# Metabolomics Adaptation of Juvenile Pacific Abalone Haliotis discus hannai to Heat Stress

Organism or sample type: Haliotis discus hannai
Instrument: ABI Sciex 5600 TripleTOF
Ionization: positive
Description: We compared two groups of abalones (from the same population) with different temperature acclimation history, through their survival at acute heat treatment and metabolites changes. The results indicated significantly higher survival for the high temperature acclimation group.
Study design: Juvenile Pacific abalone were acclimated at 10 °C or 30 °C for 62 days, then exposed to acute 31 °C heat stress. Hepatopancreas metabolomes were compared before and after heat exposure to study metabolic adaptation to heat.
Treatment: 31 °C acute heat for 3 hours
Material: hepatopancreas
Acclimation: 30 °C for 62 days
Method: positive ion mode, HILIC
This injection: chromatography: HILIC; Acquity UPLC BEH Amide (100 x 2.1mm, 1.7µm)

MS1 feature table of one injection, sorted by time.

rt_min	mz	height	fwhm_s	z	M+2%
5.90	1011.424	8.5e3	4	1	28
5.90	381.197	6.4e3	5	1	-
5.90	288.226	3.4e3	3	-	-
5.90	80.048	2.6e3	6	-	-
5.91	166.084	2.0e4	4	-	-
5.91	192.121	1.6e4	4	-	-
5.91	720.326	1.4e4	6	1	13
5.91	255.169	9.4e3	4	-	-
5.91	220.104	8.1e3	3	-	-
5.91	728.294	4.4e3	14	1	-
5.91	319.195	3.9e3	7	-	-
5.91	681.279	3.7e3	3	-	-
5.93	764.294	2.7e4	4	1	9
5.93	244.073	2.5e4	4	-	-
5.93	261.100	1.6e4	3	-	-
5.93	758.282	1.4e4	3	1	-
5.93	780.266	1.2e4	3	1	19
5.93	299.055	9.5e3	3	-	-
5.93	106.048	5.5e3	3	-	-
5.93	246.636	5.3e3	9	-	-
5.93	301.147	4.9e3	4	-	-
5.93	750.277	3.8e3	5	-	-
5.93	300.155	2.6e3	6	-	-
5.94	60.080	9.0e3	3	-	-
5.94	158.116	8.6e3	3	-	-
5.94	323.131	7.1e3	5	-	-
5.94	628.289	6.9e3	3	1	-
5.94	134.080	4.7e3	4	-	-
5.94	136.020	2.9e3	4	-	-
5.95	145.676	1.0e4	4	-	-
5.95	247.128	7.2e3	3	-	-
5.95	98.070	6.0e3	14	-	-
5.95	537.163	5.3e3	6	-	-
5.95	218.138	4.5e3	4	-	-
5.95	610.182	4.2e3	25	-	-
5.95	539.158	3.1e3	5	-	-
5.96	296.099	1.1e4	5	-	-
5.96	799.331	7.9e3	5	1	-
5.96	777.349	5.7e3	4	-	-
5.96	821.313	4.0e3	5	-	-
5.96	251.184	4.0e3	80	-	-
5.97	302.120	2.5e4	4	1	-
5.97	318.128	1.4e4	3	-	-
5.97	446.148	1.2e4	4	-	-
5.97	280.139	1.0e4	4	-	-
5.97	290.116	1.0e4	5	-	-
5.97	358.232	9.1e3	22	-	-
5.97	187.106	9.0e3	7	-	-
5.97	468.130	8.6e3	3	-	-
5.97	371.067	7.1e3	8	-	-
5.97	144.064	6.3e3	6	-	-
5.97	161.091	5.8e3	5	-	-
5.97	120.064	5.8e3	5	-	-
5.97	921.341	5.6e3	4	1	-
5.97	343.148	5.3e3	3	-	-
5.97	342.147	4.8e3	5	-	-
5.97	102.054	4.6e3	11	-	-
5.97	340.109	4.5e3	4	-	-
5.97	447.344	4.2e3	4	-	-
5.97	484.106	4.1e3	4	-	-
5.97	787.368	3.8e3	4	1	-
5.97	760.322	3.3e3	4	-	-
5.97	304.222	3.1e3	14	-	-
5.97	188.126	2.8e3	14	-	-
5.97	457.336	2.7e3	15	-	-
5.97	109.075	2.6e3	4	-	-
5.97	367.182	2.6e3	4	-	-
5.97	417.218	2.5e3	7	-	-
5.98	112.086	1.3e4	6	-	-
5.98	331.185	5.2e3	3	-	-
5.98	116.069	4.4e3	27	-	-
5.98	421.138	3.8e3	3	-	-
5.98	341.180	3.1e3	6	-	-
5.98	525.176	3.0e3	13	-	-
5.98	82.064	2.6e3	8	-	-
5.99	1011.420	1.8e4	3	1	16
5.99	258.180	1.6e4	7	-	-
5.99	341.056	9.8e3	5	-	-
5.99	95.059	8.4e3	6	-	-
5.99	278.062	6.2e3	5	-	-
5.99	262.127	5.8e3	4	-	-
5.99	271.164	5.7e3	5	-	-
5.99	389.212	5.3e3	5	-	-
5.99	273.179	4.8e3	22	-	-
5.99	199.150	4.6e3	27	-	-
5.99	1027.395	4.2e3	3	1	-
5.99	222.131	3.8e3	8	-	-
5.99	355.098	3.3e3	6	-	-
5.99	416.211	3.2e3	7	-	-
5.99	882.343	2.8e3	3	-	-
5.99	449.224	2.6e3	8	-	-
6.00	822.407	2.1e4	4	1	12
6.00	396.125	1.5e4	4	1	-
6.00	860.363	1.3e4	4	1	-
6.00	866.371	1.2e4	3	1	-
6.00	989.439	8.2e3	3	1	-
6.00	234.120	4.0e3	3	-	-
6.00	204.122	3.7e3	3	-	-
6.00	433.689	3.6e3	3	2	-
6.00	344.216	3.0e3	25	-	-
6.00	387.259	2.9e3	47	-	-
6.00	210.112	2.6e3	8	-	-
6.01	268.114	1.0e4	7	-	-
6.01	657.217	6.1e3	8	1	-
6.01	265.087	5.4e3	4	-	-
6.01	407.107	3.0e3	4	-	-
6.01	422.699	2.8e3	5	2	-
6.01	125.089	2.7e3	28	-	-
6.01	269.111	2.5e3	4	-	-
6.03	247.127	2.1e4	3	1	-
6.03	117.053	2.1e4	4	-	-
6.03	763.334	1.7e4	4	1	-
6.03	200.090	9.0e3	3	-	-
6.03	780.362	5.5e3	4	1	17
6.03	257.150	4.0e3	7	-	-
6.03	1057.455	3.5e3	3	2	-
6.03	1058.207	3.3e3	4	-	-
6.03	136.060	3.3e3	4	-	-
6.03	404.154	3.1e3	4	-	-
6.04	148.059	1.6e4	4	-	-
6.04	477.203	1.0e4	4	1	-
6.04	156.075	1.0e4	5	1	-
6.04	807.299	7.0e3	4	1	-
6.04	365.103	6.1e3	8	-	-
6.04	180.101	6.1e3	5	-	-
6.04	439.155	4.8e3	4	-	-
6.04	382.171	4.3e3	5	2	-
6.04	801.290	4.0e3	4	1	-
6.05	392.200	1.2e4	7	-	-
6.05	311.144	5.8e3	3	-	-
6.05	172.131	3.9e3	5	-	-
6.05	1046.424	2.9e3	4	-	-
6.05	419.209	2.7e3	4	-	-
6.05	681.280	2.6e3	5	-	-
6.06	294.144	1.7e4	4	1	-
6.06	266.158	8.7e3	5	-	-
6.06	333.083	4.9e3	4	-	-
6.06	83.048	4.7e3	5	-	-
6.06	366.202	4.6e3	4	-	-
6.06	306.141	4.2e3	4	-	-
6.06	624.301	3.3e3	4	2	-
6.06	291.118	3.3e3	4	-	-
6.08	338.070	1.4e4	4	-	-
6.08	232.116	1.2e4	4	1	-
6.08	234.133	8.2e3	6	-	-
6.08	376.242	5.5e3	4	-	-
6.08	220.117	4.9e3	3	-	-
6.08	389.226	4.9e3	6	-	-
6.08	348.136	2.7e3	8	-	-
6.08	343.027	2.6e3	4	-	-
6.08	173.091	2.6e3	10	-	-
6.09	204.122	2.7e4	3	-	-
6.09	343.152	5.3e3	5	-	-
6.09	134.044	4.6e3	3	-	-
6.09	592.787	3.2e3	4	2	-
6.10	553.167	2.3e4	3	-	-
6.10	284.105	1.6e4	3	-	-
6.10	250.127	9.5e3	7	-	-
6.10	361.085	8.6e3	4	-	-
6.10	283.109	6.9e3	3	-	-
6.10	403.133	3.4e3	3	-	-
6.10	469.202	2.5e3	4	-	-
6.11	299.196	2.4e4	4	1	-
6.11	175.106	1.8e4	4	-	-
6.11	184.071	1.7e4	3	-	-
6.11	336.087	1.3e4	4	-	-
6.11	210.097	5.9e3	3	-	-
6.11	157.095	5.8e3	3	-	-
6.11	98.974	4.7e3	15	-	-
6.11	115.086	4.7e3	5	-	-
6.11	81.069	2.6e3	244	-	-
6.11	611.182	2.5e3	33	-	-
6.12	221.016	9.7e3	5	-	-
6.12	300.197	7.2e3	3	-	-
6.12	415.130	4.5e3	11	-	-
6.12	1114.457	4.3e3	3	-	-
6.12	376.216	2.5e3	3	-	-
6.13	878.335	1.4e4	4	1	-
6.13	210.606	1.3e4	8	-	-
6.13	417.689	1.3e4	5	-	-
6.13	297.081	9.1e3	136	-	-
6.13	249.156	8.4e3	11	-	-
6.13	237.156	6.5e3	11	-	-
6.13	107.084	6.5e3	12	-	-
6.13	363.084	5.3e3	4	-	-
6.13	737.318	4.8e3	5	1	-
6.13	894.309	4.6e3	4	1	-
6.13	498.398	3.6e3	18	-	-
6.13	471.316	3.4e3	7	-	-
6.13	581.263	3.2e3	4	-	-
6.13	552.201	2.5e3	6	-	-
6.14	439.255	2.7e4	3	1	-
6.14	385.127	2.2e4	8	1	-
6.14	872.331	2.0e4	3	1	19
6.14	325.110	1.7e4	5	-	-
6.14	149.022	1.7e4	41	-	-
6.14	418.134	1.4e4	5	-	-
6.14	242.138	1.4e4	15	-	-
6.14	189.122	1.1e4	3	-	-
6.14	439.672	8.4e3	3	-	-
